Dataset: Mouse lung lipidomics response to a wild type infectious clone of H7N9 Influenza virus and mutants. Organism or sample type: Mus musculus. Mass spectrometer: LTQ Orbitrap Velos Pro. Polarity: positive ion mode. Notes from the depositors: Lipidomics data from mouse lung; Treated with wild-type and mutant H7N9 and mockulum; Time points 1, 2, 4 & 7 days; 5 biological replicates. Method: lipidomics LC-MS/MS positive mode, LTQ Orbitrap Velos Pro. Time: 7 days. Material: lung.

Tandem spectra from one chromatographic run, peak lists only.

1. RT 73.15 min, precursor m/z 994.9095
mz,intensity
109.101,67
184.071,68
288.162,56
399.729,63
491.337,66
641.305,59
735.077,70
824.230,60
932.422,58
976.991,100

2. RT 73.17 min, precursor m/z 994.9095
mz,intensity
626.574,9
627.589,15
649.645,10
709.682,12
710.726,19
711.964,12
712.818,15
935.086,8
977.023,100
978.098,27

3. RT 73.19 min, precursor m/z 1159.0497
mz,intensity
575.676,12
577.620,46
601.717,9
603.601,71
605.664,52
857.918,53
859.865,100
885.885,69
1140.368,8
1141.441,10

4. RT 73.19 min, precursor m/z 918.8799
mz,intensity
100.051,5
129.904,5
173.116,5
184.072,100
222.075,5
393.040,6
512.998,4
695.868,5
757.633,5
876.658,5

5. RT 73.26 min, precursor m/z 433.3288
mz,intensity
99.057,15
127.055,58
141.101,60
149.033,18
275.087,100
289.189,80
293.182,24
307.194,27
320.959,25
322.942,20

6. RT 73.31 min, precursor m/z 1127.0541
mz,intensity
545.511,7
575.676,8
823.938,6
985.952,8
1028.268,8
1064.199,8
1066.830,9
1108.342,17
1109.208,58
1110.190,100

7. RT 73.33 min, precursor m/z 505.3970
mz,intensity
429.452,8
445.521,17
447.438,11
460.420,10
463.390,7
469.530,11
470.370,9
486.508,8
487.463,100
488.413,24

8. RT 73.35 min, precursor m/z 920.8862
mz,intensity
91.987,6
184.072,100
273.766,6
374.680,6
382.949,6
434.668,7
572.951,6
662.713,6
705.345,6
718.149,7

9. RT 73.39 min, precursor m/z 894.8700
mz,intensity
95.085,2
109.101,2
124.999,6
184.072,100
262.252,24
263.254,2
264.267,44
265.271,2
392.390,2
612.601,4

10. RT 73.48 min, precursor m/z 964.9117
mz,intensity
577.598,32
578.586,92
579.603,71
662.720,29
663.682,58
664.719,86
665.714,100
690.732,67
691.716,93
947.945,33

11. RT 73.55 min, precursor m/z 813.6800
mz,intensity
184.019,100
184.781,3
628.622,18
752.880,2
753.804,4
754.805,2
778.008,2
794.850,7
795.787,44
796.736,4

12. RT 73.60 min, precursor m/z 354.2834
mz,intensity
103.047,100
175.036,70
335.149,2
336.375,8
337.220,32

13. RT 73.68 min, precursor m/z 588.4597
mz,intensity
142.061,40
489.379,11
507.470,9
525.402,13
528.665,15
530.424,20
543.552,13
553.571,18
570.487,100
571.439,30

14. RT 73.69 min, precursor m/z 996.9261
mz,intensity
110.865,45
184.072,26
218.074,19
243.054,19
261.909,19
378.708,20
625.200,21
745.509,100
810.937,20
818.281,19

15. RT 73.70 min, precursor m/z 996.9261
mz,intensity
712.746,6
713.812,5
745.504,11
787.774,7
936.930,9
939.160,5
968.952,6
978.091,10
979.073,100
980.000,32

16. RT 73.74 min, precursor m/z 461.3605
mz,intensity
99.087,27
141.063,60
148.975,9
155.062,49
289.037,100
303.099,79
307.109,35
321.167,29
442.674,3
443.323,20

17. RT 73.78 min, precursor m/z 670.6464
mz,intensity
523.506,11
552.974,13
555.554,13
571.531,10
610.625,12
612.550,13
634.606,13
635.554,12
652.652,100
653.702,51

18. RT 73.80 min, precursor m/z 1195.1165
mz,intensity
463.422,4
477.558,4
489.578,4
817.936,4
885.954,5
954.082,4
1022.194,5
1176.484,7
1177.298,13
1178.204,100

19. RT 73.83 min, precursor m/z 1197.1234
mz,intensity
354.165,4
475.432,5
492.033,5
969.989,5
1024.049,8
1098.241,9
1138.482,5
1178.252,12
1179.196,63
1180.195,100

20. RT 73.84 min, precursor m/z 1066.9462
mz,intensity
681.620,12
691.879,12
717.747,15
719.928,7
745.901,14
765.791,13
767.794,8
1048.275,11
1049.202,57
1050.149,100

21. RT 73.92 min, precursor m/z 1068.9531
mz,intensity
601.606,37
685.703,40
687.849,8
713.885,8
767.823,8
769.829,63
771.882,35
1034.201,9
1051.193,18
1052.129,100

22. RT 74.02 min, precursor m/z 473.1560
mz,intensity
100.112,2
103.075,6
116.968,17
134.978,2
195.035,100
237.082,38
255.118,1
303.847,1
361.155,4
417.217,5

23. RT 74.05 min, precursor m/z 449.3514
mz,intensity
85.107,19
99.084,16
141.076,68
142.079,54
289.158,38
290.119,85
291.116,100
308.178,27
309.147,41
431.364,61

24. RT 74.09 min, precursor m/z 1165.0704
mz,intensity
886.033,8
887.954,11
1102.095,8
1105.244,24
1106.207,8
1107.108,11
1108.347,8
1146.259,50
1147.279,100
1148.177,76

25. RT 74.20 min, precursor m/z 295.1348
mz,intensity
123.028,7
179.205,6
221.100,6
235.100,11
237.069,38
249.192,6
253.127,6
259.184,15
277.189,100
278.204,7

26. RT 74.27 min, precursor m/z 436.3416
mz,intensity
100.058,46
123.020,3
323.007,3
324.888,3
337.267,4
390.470,5
391.298,100
417.355,7
418.314,23
419.296,7

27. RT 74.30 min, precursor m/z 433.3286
mz,intensity
85.071,31
127.085,58
141.077,62
275.075,100
289.084,100
293.140,27
307.174,24
320.913,25
322.926,23
415.361,22

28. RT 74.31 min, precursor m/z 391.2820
mz,intensity
113.086,29
148.997,100
166.986,21
233.215,2
260.981,20
279.142,99
331.238,2
333.250,2
345.366,1
373.332,13

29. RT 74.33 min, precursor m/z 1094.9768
mz,intensity
677.299,8
773.868,36
795.716,7
797.854,16
821.649,7
1059.414,7
1060.267,8
1076.361,35
1077.174,76
1078.044,100

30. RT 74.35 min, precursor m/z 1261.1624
mz,intensity
1007.757,11
1202.423,16
1204.223,14
1216.442,6
1226.304,7
1227.222,23
1232.013,13
1243.448,17
1244.433,100
1245.553,23
